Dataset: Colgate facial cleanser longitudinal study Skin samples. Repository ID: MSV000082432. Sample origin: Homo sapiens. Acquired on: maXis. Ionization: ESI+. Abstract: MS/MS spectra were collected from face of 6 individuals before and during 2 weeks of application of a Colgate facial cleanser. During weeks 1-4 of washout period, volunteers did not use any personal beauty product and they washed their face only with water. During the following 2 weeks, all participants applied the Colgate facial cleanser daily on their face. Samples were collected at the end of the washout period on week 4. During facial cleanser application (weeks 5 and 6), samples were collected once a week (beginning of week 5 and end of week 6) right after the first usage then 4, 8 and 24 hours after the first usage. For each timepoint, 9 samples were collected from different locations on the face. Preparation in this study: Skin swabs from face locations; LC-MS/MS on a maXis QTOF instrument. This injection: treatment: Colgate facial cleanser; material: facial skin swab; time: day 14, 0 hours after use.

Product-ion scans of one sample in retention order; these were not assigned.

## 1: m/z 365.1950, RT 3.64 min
363.179 100
183.104 62
153.095 55
125.099 52
345.199 50
110.071 49
85.051 47
189.118 47
350.201 46
350.147 44

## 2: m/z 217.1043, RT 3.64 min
217.107 100
186.070 26
81.069 20
93.066 17
160.050 14
132.119 5

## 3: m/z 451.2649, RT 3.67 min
451.270 100
449.247 36
294.212 14
293.209 14
435.292 13
353.138 12
142.088 12
203.100 12
416.248 12
277.110 11

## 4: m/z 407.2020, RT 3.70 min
407.203 100
405.190 15
243.151 14
196.072 11
167.103 11
405.155 10
258.056 10
367.143 10
265.133 10
181.049 10

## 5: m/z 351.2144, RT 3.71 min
351.213 100
349.201 12
333.201 10
123.043 7
261.158 6
173.096 6
223.172 5
140.055 5
149.133 5
270.160 5

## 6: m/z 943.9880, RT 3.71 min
943.988 100
163.072 23
305.187 14
942.388 14
497.152 13
877.148 13
184.068 13
201.123 12
696.268 12
717.862 11

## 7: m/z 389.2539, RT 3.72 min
389.252 100
371.212 8
178.067 7
254.096 7
355.199 6
126.084 6
149.023 6
203.139 6
293.171 6
175.039 5

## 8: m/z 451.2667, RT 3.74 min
451.261 100
449.246 32
335.177 18
215.141 17
249.158 14
99.043 13
189.105 12
123.082 11
181.055 11
297.137 11

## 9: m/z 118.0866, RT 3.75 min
118.086 100
118.122 20
118.050 19

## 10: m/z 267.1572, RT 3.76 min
267.157 100
251.240 30
209.123 28
149.130 25
251.127 24
167.116 23
245.138 23
209.181 23
183.099 22
209.156 20

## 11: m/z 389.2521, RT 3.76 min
387.234 100
251.122 30
327.182 30
370.253 30
149.026 25
260.207 25
277.100 24
361.242 24
341.240 23
274.099 22

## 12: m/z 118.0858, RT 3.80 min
118.086 100
79.433 4

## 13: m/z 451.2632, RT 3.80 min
451.269 100
449.256 31
377.190 11
205.130 9
290.137 8
207.050 8
249.105 8
183.109 8
433.251 8
311.222 7

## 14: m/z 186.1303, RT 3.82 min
163.115 100
186.134 82
181.127 35
169.121 33
181.954 19
145.111 18
165.119 12
131.086 10

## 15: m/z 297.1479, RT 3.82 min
297.152 100
279.142 31
139.116 24
249.092 20
177.173 19
91.052 19
99.078 19
175.149 18
200.153 18
242.163 17

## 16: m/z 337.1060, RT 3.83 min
335.187 100
337.109 97
335.223 38
309.207 22
147.082 21
183.061 21
183.112 21
183.142 21
302.258 20
331.189 20

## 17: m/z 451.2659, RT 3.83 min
451.267 100
449.254 40
434.273 20
335.177 18
173.079 16
121.090 15
232.095 15
209.159 15
372.244 14
152.111 13

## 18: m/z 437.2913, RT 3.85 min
437.289 100
435.265 19
143.106 11
196.091 11
420.275 11
419.236 10
419.289 10
420.308 9
189.144 9
332.165 8

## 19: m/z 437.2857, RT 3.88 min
437.288 100
435.236 35
435.273 26
203.152 12
178.059 11
389.153 10
153.094 10
123.038 10
133.087 9
319.156 9

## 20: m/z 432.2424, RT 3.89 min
432.239 100
240.106 71
286.112 22
205.156 19
160.115 18
228.995 18
248.103 18
163.147 18
417.231 18
291.188 17

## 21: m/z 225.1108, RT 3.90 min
225.113 100
177.989 22
185.102 19
165.094 16
209.156 16
147.116 10
182.984 5

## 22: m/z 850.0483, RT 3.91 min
808.004 100
850.047 37
809.001 19
563.977 10
675.985 7
543.958 6
227.924 5
359.962 5
412.931 5
329.981 4

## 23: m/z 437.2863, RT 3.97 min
437.285 100
435.274 44
435.234 25
175.119 13
173.125 11
95.051 10
169.091 9
327.178 9
286.182 8
321.173 8

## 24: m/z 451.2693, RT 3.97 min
451.270 100
449.253 30
143.116 19
99.047 17
109.068 16
335.183 14
193.122 14
375.219 14
95.085 13
243.172 13

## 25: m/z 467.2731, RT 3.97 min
467.268 100
465.253 22
465.224 15
89.059 12
251.124 11
301.128 11
217.124 10
320.202 10
329.170 10
99.084 10

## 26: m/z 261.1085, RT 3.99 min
143.072 100
183.100 78
227.126 59
191.101 46
116.073 28
245.215 15

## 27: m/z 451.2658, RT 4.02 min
451.268 100
335.182 25
298.170 10
449.271 10
107.086 9
293.221 8
435.259 8
337.174 8
309.176 7
449.237 7

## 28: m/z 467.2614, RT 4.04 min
251.127 100
465.226 60
187.096 48
177.102 41
233.115 40
365.194 36
431.228 35
199.151 34
442.212 34
179.113 34

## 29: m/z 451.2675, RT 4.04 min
451.266 100
335.179 48
449.254 37
393.220 32
449.302 31
377.203 23
435.234 22
252.128 21
167.067 17
361.205 17

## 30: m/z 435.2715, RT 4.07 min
435.270 100
265.136 9
433.259 7
245.135 7
401.215 7
371.234 7
213.113 7
247.140 7
183.103 6
217.115 6

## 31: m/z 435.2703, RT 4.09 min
435.270 100
433.260 11
111.073 8
432.711 7
237.142 6
335.177 6
156.116 6
320.161 6
417.238 6
319.268 5

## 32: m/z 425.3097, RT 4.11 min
117.091 100
176.135 92
233.168 79
425.308 76
175.131 71
205.086 50
258.193 42
423.207 42
423.232 41
115.079 38

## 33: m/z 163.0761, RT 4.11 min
163.075 100
105.034 31

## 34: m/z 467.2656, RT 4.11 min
467.271 100
152.076 22
465.286 18
307.190 17
139.045 16
183.104 16
99.040 15
145.068 14
239.125 14
251.128 14

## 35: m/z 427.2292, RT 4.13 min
427.233 100
117.090 18
211.096 16
192.088 15
395.281 14
425.216 13
267.114 13
393.309 12
292.213 12
257.085 12

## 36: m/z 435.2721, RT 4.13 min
435.267 100
433.251 17
209.074 12
274.065 12
321.156 10
183.072 10
169.110 9
417.268 9
397.144 9
291.123 9

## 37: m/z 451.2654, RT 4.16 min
451.270 100
449.251 22
336.188 16
156.080 15
448.290 13
139.055 13
391.204 13
305.171 11
237.113 11
436.293 11

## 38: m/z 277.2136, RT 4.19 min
143.069 100
259.167 83
203.091 72
185.131 55
231.166 43
183.105 41
129.054 11

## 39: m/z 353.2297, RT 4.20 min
353.229 100
351.213 10
99.079 7
121.101 7
135.085 6
351.297 6
99.045 5
183.099 5
223.098 5
264.080 5

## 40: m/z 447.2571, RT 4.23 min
447.256 100
167.068 31
445.273 31
205.166 24
189.113 21
219.105 20
445.225 18
250.122 17
431.249 17
414.249 16

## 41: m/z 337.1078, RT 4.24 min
337.104 100
319.197 22
95.089 20
259.066 14
243.168 12
335.200 11
303.192 10
335.128 9
199.145 9
267.070 8

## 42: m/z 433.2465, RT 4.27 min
245.141 100
415.233 93
227.126 35
433.248 22
125.093 21
235.127 16
246.141 15
398.240 14
416.246 12
171.101 12

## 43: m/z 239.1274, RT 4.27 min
239.126 100
109.100 10
223.111 9
163.087 8
174.140 7
234.073 7

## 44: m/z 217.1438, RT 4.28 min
217.142 100
107.086 15
199.125 15
170.117 14
108.086 13
118.071 13
171.101 13
125.095 11
153.082 7
189.107 7

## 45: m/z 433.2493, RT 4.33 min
227.129 100
415.231 92
245.140 64
246.144 45
433.255 43
171.102 35
397.229 31
431.204 29
172.105 24
416.231 21

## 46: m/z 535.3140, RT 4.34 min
535.318 100
175.147 50
278.153 32
309.162 30
104.043 28
315.187 27
533.265 26
234.078 24
253.107 24
315.130 24

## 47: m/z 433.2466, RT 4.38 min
431.255 100
291.128 76
245.133 56
205.118 54
209.085 54
415.255 52
228.166 50
308.195 50
293.165 49
311.213 49

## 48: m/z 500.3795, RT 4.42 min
483.350 100
349.259 43
175.134 39
117.092 23
209.092 20
205.118 19
215.143 19
485.358 19
189.089 19
95.081 18

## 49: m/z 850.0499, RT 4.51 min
807.997 100
850.051 44
809.002 28
675.990 16
299.929 9
431.938 5
389.207 5
356.133 5
695.988 5
163.078 5

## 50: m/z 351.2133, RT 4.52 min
351.212 100
183.146 18
99.048 15
275.124 14
100.049 14
247.128 13
349.202 13
95.087 12
253.106 11
277.069 11

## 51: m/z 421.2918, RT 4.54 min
421.295 100
419.249 17
403.276 12
203.125 8
393.186 7
349.268 6
377.192 6
155.104 5
179.069 5
311.181 5

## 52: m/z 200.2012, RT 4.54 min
200.205 100
114.971 17
183.024 11
183.152 6
161.176 5

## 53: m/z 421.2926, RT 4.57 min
421.292 100
403.277 22
419.280 20
207.138 16
205.128 15
221.126 13
139.052 12
143.105 11
240.236 10
86.098 10

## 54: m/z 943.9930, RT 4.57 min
943.980 100
130.111 14
337.150 11
871.414 11
425.241 10
475.231 10
443.187 10
343.128 9
719.379 9
220.108 9

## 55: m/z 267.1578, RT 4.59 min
184.025 100
167.145 83
191.102 77
221.194 76
231.178 69
121.102 67
175.107 49
249.199 40

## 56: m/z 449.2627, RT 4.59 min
449.258 100
447.278 37
447.232 36
173.095 23
347.148 20
213.162 18
244.145 18
303.233 17
227.123 17
123.085 17

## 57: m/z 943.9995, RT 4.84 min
337.115 100
325.262 86
314.100 72
302.274 66
571.232 58
905.477 56
205.042 54
209.080 50
233.159 49
177.051 48

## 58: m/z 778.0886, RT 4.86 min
693.989 100
736.026 47
778.095 44
169.120 17
297.115 17
177.111 16
541.964 16
238.945 16
152.081 14
212.911 13

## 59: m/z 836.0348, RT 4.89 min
836.024 100
808.020 41
807.994 33
413.025 24
238.101 19
312.812 18
147.081 18
290.183 17
569.331 17
566.290 16

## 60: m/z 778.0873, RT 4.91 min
693.998 100
778.083 73
736.054 42
295.170 34
561.963 34
694.984 32
222.144 27
271.271 25
104.056 23
181.167 23

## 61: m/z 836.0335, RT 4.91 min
836.032 100
808.001 80
201.133 24
584.313 24
243.117 22
357.178 20
249.896 20
381.064 20
207.083 20
327.202 20

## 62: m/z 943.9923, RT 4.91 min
943.996 100
137.053 34
393.198 28
177.060 28
123.115 27
175.130 25
665.356 24
714.348 24
380.159 19
327.196 19

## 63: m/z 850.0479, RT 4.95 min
807.999 100
850.044 44
809.007 21
675.978 13
299.166 10
451.949 5
543.958 4
655.979 4
299.929 3
320.915 3

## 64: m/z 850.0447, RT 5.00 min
808.001 100
850.045 29
675.977 23
809.004 21
543.954 8
299.927 7
563.964 7
655.984 4
299.166 3
245.935 3

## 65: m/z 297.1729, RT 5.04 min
85.101 100
257.245 83
277.214 62
99.115 39
237.222 32
255.221 32
263.242 32
155.176 31
195.100 30
205.123 29

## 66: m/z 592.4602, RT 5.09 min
316.286 100
280.264 37
317.288 23
250.255 14
298.276 13
299.169 11
197.190 7
281.267 7
278.247 5
125.133 5

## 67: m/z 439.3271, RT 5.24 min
439.323 100
351.151 83
201.183 50
239.149 46
133.088 44
327.203 40
437.199 38
177.117 29
89.064 25
158.170 22

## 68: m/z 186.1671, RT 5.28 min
128.107 100
142.123 43
170.158 35
186.170 35
168.140 20
154.122 19
135.121 19
115.081 17
129.115 14
156.135 14

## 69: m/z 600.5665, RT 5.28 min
268.263 100
371.324 48
269.264 23
600.562 19
372.333 13
221.117 9
207.105 9
193.086 7
85.102 6
235.135 5

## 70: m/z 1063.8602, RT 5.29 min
268.262 100
371.326 42
741.642 31
269.267 18
372.330 11
742.648 10
743.654 3
373.330 1

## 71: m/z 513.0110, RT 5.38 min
206.983 100
513.013 34
437.008 25
282.990 24
435.001 24
358.995 23
360.996 16
511.013 13
207.981 10
284.986 9

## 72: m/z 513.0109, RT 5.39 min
206.982 100
282.990 39
358.996 36
437.002 35
513.013 30
435.010 25
511.015 17
98.985 8
439.002 8
360.994 7

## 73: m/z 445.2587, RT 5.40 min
305.268 100
306.264 18
151.096 11
349.291 10
133.085 9
379.172 7
107.091 5
107.071 5
249.146 5
445.253 5

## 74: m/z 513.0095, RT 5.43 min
206.982 100
437.005 34
360.996 27
282.990 22
513.012 21
358.996 19
511.020 14
435.004 13
147.115 12
284.983 9

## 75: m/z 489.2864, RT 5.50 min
349.295 100
350.298 21
195.122 13
133.089 8
393.316 8
243.231 7
177.115 7
199.210 5
411.205 5
239.142 3

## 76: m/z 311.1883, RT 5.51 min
268.263 100
99.117 9
227.068 8
169.065 8
293.158 7
83.088 6
169.194 6
211.145 5
86.104 5
292.236 4

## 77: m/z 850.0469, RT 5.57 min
808.001 100
850.050 39
809.003 14
675.976 7
563.969 5
313.320 4
810.008 3
411.934 3
655.966 3
317.941 3

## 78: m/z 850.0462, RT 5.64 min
808.000 100
850.046 33
767.509 14
809.005 14
675.980 11
768.516 9
543.956 5
319.938 4
299.924 4
431.949 3

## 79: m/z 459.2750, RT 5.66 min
319.284 100
320.286 22
151.098 6
377.329 4
199.171 3
321.293 3
195.126 3
393.158 2
296.170 2
369.167 2

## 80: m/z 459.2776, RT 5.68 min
319.286 100
320.291 23
363.308 10
151.099 9
133.088 8
399.242 5
199.170 4
380.336 3
321.289 3
296.301 3

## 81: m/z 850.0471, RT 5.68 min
808.003 100
850.047 39
767.521 24
809.009 19
675.985 12
768.521 11
769.530 7
563.967 6
245.936 5
543.966 3

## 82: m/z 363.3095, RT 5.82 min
363.307 100
133.086 78
195.126 49
89.060 36
193.155 30
257.249 26
283.182 19
185.081 17
213.186 14
332.003 11

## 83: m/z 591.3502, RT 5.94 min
512.417 100
451.367 85
513.419 37
495.390 29
452.369 16
177.114 16
133.086 13
301.268 12
496.391 11
283.176 8

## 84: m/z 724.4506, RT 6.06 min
644.495 100
645.500 29
627.464 17
583.440 12
649.448 12
177.112 12
133.086 7
646.508 6
221.135 4
257.246 3

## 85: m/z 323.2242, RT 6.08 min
283.291 100
137.136 91
165.147 90
290.077 75
283.269 71
277.209 65
98.983 61
207.137 61
93.072 60
264.243 57

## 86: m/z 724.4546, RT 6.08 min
644.495 100
645.493 56
649.455 19
627.467 15
177.110 12
133.089 11
257.249 10
301.273 8
646.494 5
117.089 4

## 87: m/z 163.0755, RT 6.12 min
163.076 100
105.034 28

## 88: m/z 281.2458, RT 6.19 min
281.244 100
263.242 52
245.225 51
179.176 39
179.142 35
111.113 32
196.136 24
143.111 24
279.225 22
91.056 22

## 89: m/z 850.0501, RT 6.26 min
808.003 100
850.048 62
809.006 20
675.984 13
543.963 5
583.970 4
563.966 4
431.942 4
479.267 3
655.972 3

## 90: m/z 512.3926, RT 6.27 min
512.388 100
312.290 65
227.201 22
123.116 18
510.335 13
171.101 13
255.232 13
163.124 12
103.075 12
131.072 11

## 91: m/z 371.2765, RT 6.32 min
371.276 100
369.223 12
268.266 7
269.260 2
263.234 1
276.240 1
353.244 1
354.328 1
254.225 1
338.101 1

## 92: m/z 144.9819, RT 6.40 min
121.966 100
144.981 100
103.955 26
131.963 10
122.967 7

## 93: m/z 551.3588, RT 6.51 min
551.358 100
177.114 14
133.091 10
298.164 9
232.130 9
165.052 9
413.337 8
227.128 8
367.284 8
221.135 7

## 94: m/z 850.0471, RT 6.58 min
808.001 100
850.048 33
347.318 14
809.005 13
675.977 10
847.599 9
563.971 8
655.969 4
411.937 4
133.087 4

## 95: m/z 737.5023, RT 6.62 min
737.502 100
735.448 2
343.149 2
164.144 2
184.075 2
345.200 1
349.274 1
444.299 1
644.346 1
202.149 1

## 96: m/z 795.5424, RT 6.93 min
795.540 100
716.546 10
717.552 5
655.494 4
441.228 3
793.495 2
133.085 2
791.583 2
699.516 2
221.138 2

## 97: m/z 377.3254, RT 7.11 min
195.122 100
377.323 72
133.088 17
196.133 15
183.213 13
177.112 12
361.336 11
271.277 10
175.103 10
199.177 10

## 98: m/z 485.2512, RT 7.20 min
485.252 100
405.357 33
195.124 12
406.358 8
133.086 2
407.358 2
196.127 2
177.111 1
405.285 1
137.100 1

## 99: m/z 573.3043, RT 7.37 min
573.304 100
493.409 19
494.411 7
283.176 4
453.354 4
133.087 2
89.060 2
299.296 2
493.347 2
177.112 1

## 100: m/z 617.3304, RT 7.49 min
617.331 100
537.437 27
538.437 8
497.382 7
133.086 3
177.111 3
539.445 3
327.205 2
498.386 2
221.141 2
